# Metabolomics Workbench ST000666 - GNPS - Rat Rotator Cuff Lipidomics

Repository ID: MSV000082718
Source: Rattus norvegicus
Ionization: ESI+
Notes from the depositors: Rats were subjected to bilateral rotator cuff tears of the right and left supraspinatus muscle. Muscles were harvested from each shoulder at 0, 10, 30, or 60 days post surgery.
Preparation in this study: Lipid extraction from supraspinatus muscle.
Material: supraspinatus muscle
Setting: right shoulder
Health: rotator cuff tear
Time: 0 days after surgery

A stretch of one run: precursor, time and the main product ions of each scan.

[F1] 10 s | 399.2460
MAJOR (above 50% of base peak): 338.967 399.251
MODERATE (10-50%): 199.074 256.965 274.974 299.162
MINOR (below 10%): 57.074 59.063 180.977 213.054 270.917 274.890 288.933 292.984 333.916 356.890 356.976

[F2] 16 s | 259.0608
MAJOR (above 50% of base peak): 158.011 259.065
MODERATE (10-50%): 59.063 98.975 176.022 199.038 217.018 218.021
MINOR (below 10%): 175.137 175.919 176.933 189.112 198.910 216.966 217.113 217.158 218.071 236.047 240.987 242.137 242.168 253.948

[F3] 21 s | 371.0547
MAJOR (above 50% of base peak): 195.035 371.055
MODERATE (10-50%): 310.997 329.007
MINOR (below 10%): 116.968 159.014 184.855 268.949 295.002 353.044

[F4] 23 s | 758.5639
MAJOR (above 50% of base peak): 204.123 758.574
MODERATE (10-50%): 184.074 204.074 698.157
MINOR (below 10%): 150.978 166.950 169.118 176.038 184.095 187.102 268.995 299.005 344.995 383.110 482.171 512.186 514.996 676.159 698.291 699.319 740.303

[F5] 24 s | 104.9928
MAJOR (above 50% of base peak): 64.017
MODERATE (10-50%): 59.070 104.991
MINOR (below 10%): 51.027 58.069

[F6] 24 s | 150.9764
MAJOR (above 50% of base peak): 150.977
MODERATE (10-50%): 89.059

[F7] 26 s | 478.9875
MAJOR (above 50% of base peak): 284.973
MODERATE (10-50%): 150.977 186.993 202.969 268.998 314.984 448.980 478.988
MINOR (below 10%): 135.003 232.978 254.977 285.088 315.097 336.984 366.977 367.156 396.985 433.003 433.251 449.116 449.195 449.262

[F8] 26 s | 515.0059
MAJOR (above 50% of base peak): 186.995 268.998 284.973 314.985 433.005
MODERATE (10-50%): 150.977 202.970 299.009 351.004 448.976 478.991 479.273 515.008
MINOR (below 10%): 268.151 315.095 351.028 396.988 449.162 449.196 455.002 479.059 479.203

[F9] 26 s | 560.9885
MAJOR (above 50% of base peak): 268.999 284.974 448.979
MODERATE (10-50%): 150.976 186.995 202.969 299.008 314.983 366.976 433.003 478.991 515.010 515.141 530.983 531.253 560.990
MINOR (below 10%): 254.972 336.973 351.003 479.198 515.225 531.203

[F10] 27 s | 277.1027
MAJOR (above 50% of base peak): 277.103
MINOR (below 10%): 57.074 59.064 59.067 112.896 142.158 142.166 143.160 157.047 163.048 164.070 172.960 184.202 185.209 217.099 217.158 235.169 259.166

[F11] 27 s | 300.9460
MAJOR (above 50% of base peak): 136.940 277.105
MODERATE (10-50%): 218.942 277.139 300.947
MINOR (below 10%): 59.064 156.986 173.133 180.979 185.133 185.214 202.967 217.028 219.098 227.119 240.916 241.124 277.052 277.178 277.208 277.274 277.297

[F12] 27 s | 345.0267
MAJOR (above 50% of base peak): 262.981
MODERATE (10-50%): 104.993 218.943 277.103 345.030
MINOR (below 10%): 59.063 136.976 150.977 180.963 180.975 255.111 258.937 262.924 263.088 277.272 300.946 301.068 301.098 301.139 301.163 301.199 329.184
